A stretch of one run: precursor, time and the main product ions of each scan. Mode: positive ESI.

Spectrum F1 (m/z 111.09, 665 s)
strong (>30%): 88.0048 111.0920
medium (5-30%): 97.0100

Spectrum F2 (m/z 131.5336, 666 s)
strong (>30%): 88.0047 97.0099
medium (5-30%): 115.9642 116.9722 121.9660

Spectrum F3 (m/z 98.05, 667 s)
strong (>30%): 81.0453 98.0479
weak (<5%): 80.0501 81.0703

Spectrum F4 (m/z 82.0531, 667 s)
strong (>30%): 81.0453 82.0486 82.0532 82.0656
weak (<5%): 82.1125

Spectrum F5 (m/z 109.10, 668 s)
strong (>30%): 81.0704 109.1014
medium (5-30%): 82.0656
weak (<5%): 81.0343 101.0937

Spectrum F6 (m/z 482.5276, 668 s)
strong (>30%): 482.5291
medium (5-30%): 254.2840 258.2790 464.5183
weak (<5%): 85.1017 226.2526 240.2686 282.3149

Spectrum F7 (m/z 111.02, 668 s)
strong (>30%): 88.0047
medium (5-30%): 97.0099

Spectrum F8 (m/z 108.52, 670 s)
strong (>30%): 81.0704 82.0657
medium (5-30%): 80.0502 81.0453

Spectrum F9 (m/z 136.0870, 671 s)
strong (>30%): 96.0560 97.0400 97.0763 121.0761
medium (5-30%): 80.0502 81.0448 82.0656 83.0609 85.0402 94.0656 95.0606 111.0920 120.0558
weak (<5%): 84.0561 115.0503 126.9442 130.1232

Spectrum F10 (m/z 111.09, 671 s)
strong (>30%): 88.0047 97.0099 111.0919

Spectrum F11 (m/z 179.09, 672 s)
strong (>30%): 137.0821
medium (5-30%): 95.0607 179.0925

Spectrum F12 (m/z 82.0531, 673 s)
strong (>30%): 81.0454 82.0486 82.0531 82.0655

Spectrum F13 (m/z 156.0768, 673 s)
strong (>30%): 98.0479 110.0716 139.0739
medium (5-30%): 114.0664 156.0789

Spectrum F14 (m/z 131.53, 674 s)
strong (>30%): 88.0047 97.0099
medium (5-30%): 115.9642 116.9718 121.9660

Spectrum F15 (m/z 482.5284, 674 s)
strong (>30%): 482.5291
medium (5-30%): 254.2841 464.5186
weak (<5%): 85.1019 226.2525 230.2479 258.2789 282.3157

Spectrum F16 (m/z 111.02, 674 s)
strong (>30%): 88.0047
medium (5-30%): 97.0099

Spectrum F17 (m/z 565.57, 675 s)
strong (>30%): 282.2789 310.3101
medium (5-30%): 281.2949 299.3059 309.3259 327.3364

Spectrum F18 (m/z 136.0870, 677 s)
strong (>30%): 95.0608 136.0869
medium (5-30%): 96.0686 109.0764
weak (<5%): 83.0610 93.0453 93.0702 107.0610 119.0607 121.1015

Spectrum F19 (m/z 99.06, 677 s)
strong (>30%): 82.0657 88.0048
medium (5-30%): 81.0704 97.0099

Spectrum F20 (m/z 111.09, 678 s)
strong (>30%): 88.0048 97.0100 111.0920

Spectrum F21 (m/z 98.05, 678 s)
strong (>30%): 81.0453 98.0479
weak (<5%): 87.0047

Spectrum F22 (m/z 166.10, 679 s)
strong (>30%): 115.9642 124.0870 166.0972
medium (5-30%): 116.9718 125.0710 133.9747 142.9668

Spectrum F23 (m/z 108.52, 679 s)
strong (>30%): 81.0452 81.0704
medium (5-30%): 80.0500 82.0658

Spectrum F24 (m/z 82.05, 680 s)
strong (>30%): 81.0454 82.0486 82.0532 82.0657

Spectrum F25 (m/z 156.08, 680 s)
strong (>30%): 98.0479 110.0715 139.0740
medium (5-30%): 114.0667 156.0783

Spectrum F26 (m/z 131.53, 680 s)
strong (>30%): 88.0048
medium (5-30%): 97.0099 115.9643
weak (<5%): 116.9724

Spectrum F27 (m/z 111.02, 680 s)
strong (>30%): 88.0047 97.0099

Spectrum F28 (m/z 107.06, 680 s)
strong (>30%): 91.0546 107.0607
medium (5-30%): 80.0500 105.0702
weak (<5%): 96.1183

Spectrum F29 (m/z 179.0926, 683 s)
strong (>30%): 137.0822
medium (5-30%): 95.0609 179.0928

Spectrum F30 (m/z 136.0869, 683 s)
strong (>30%): 95.0610 136.0869
medium (5-30%): 96.0686 109.0765 119.0604
weak (<5%): 83.0608 86.9360 91.0549 93.0455 93.0701 107.0606 121.1015

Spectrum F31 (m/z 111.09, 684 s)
strong (>30%): 88.0047 111.0919
medium (5-30%): 97.0099

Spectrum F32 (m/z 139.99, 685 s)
strong (>30%): 98.0717 116.9721
medium (5-30%): 98.9617 99.0558 122.0714
weak (<5%): 123.0920

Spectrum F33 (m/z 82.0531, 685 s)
strong (>30%): 81.0453 82.0486 82.0531 82.0656

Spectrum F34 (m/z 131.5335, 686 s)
strong (>30%): 88.0047
medium (5-30%): 97.0099 115.9643 116.9723
weak (<5%): 121.9665

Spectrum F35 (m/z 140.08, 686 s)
strong (>30%): 98.0717 99.0557 116.9721 140.0818
medium (5-30%): 98.9617 122.0714
weak (<5%): 123.0918

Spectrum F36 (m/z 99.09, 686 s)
strong (>30%): 82.0657 88.0047
medium (5-30%): 81.0704 97.0099 99.0920

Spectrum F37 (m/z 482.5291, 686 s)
strong (>30%): 482.5293
medium (5-30%): 254.2840 464.5187
weak (<5%): 85.1017 226.2529 258.2790 282.3157

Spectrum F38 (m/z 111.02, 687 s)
strong (>30%): 88.0048 97.0099

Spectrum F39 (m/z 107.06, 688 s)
strong (>30%): 91.0548 107.0606
medium (5-30%): 80.0501 105.0703
weak (<5%): 95.0491

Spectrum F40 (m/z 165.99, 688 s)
strong (>30%): 115.9644 124.0871
medium (5-30%): 116.9722 133.9749 142.9668
weak (<5%): 125.0712

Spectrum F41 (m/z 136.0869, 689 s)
strong (>30%): 95.0609 136.0869
medium (5-30%): 96.0686 109.0764 119.0603
weak (<5%): 81.0452 83.0611 91.0547 93.0704 107.0608 121.1014

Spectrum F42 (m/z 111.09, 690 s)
strong (>30%): 88.0048 97.0100 111.0920

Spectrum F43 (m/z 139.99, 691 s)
strong (>30%): 98.0717 116.9722
medium (5-30%): 98.9618 99.0557 122.0714

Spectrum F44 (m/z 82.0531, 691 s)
strong (>30%): 82.0531
weak (<5%): 80.0788

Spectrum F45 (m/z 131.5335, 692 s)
strong (>30%): 88.0048
medium (5-30%): 97.0099 115.9643
weak (<5%): 116.9723

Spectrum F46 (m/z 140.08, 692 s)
strong (>30%): 98.0717 116.9721 140.0818
medium (5-30%): 98.9618 99.0557 122.0714

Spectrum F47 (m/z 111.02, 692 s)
strong (>30%): 88.0048 97.0100

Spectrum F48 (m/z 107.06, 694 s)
strong (>30%): 91.0547 107.0606
medium (5-30%): 80.0499 105.0702

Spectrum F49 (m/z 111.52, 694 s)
strong (>30%): 88.0047 89.0024
medium (5-30%): 85.0765 97.0099 98.0076
weak (<5%): 95.0609

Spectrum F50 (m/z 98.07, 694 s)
strong (>30%): 98.0717
medium (5-30%): 81.0453
weak (<5%): 81.0706 87.0045 90.9482

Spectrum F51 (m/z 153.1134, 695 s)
strong (>30%): 112.0872 153.1134
medium (5-30%): 85.0765 95.0607 110.0715 111.0919 136.0869
weak (<5%): 97.0651 111.0801

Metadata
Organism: Streptomyces albus
Acquired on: Q Exactive
Study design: Streptomyces albus J1074 was grown on ISP2 agar for 6 days and extracted with butanol and methanol. An uninoculated ISP2 agar extract serves as the medium blank for metabolite profiling.
Preparation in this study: Grown on ISP2 agar 6 days; extracted with butanol or methanol; Q Exactive LC-MS/MS.
Strain: J1074
Extract: methanol
Medium: ISP2 agar
Time: 6 days
Dataset: Streptomyces albus J1074
Repository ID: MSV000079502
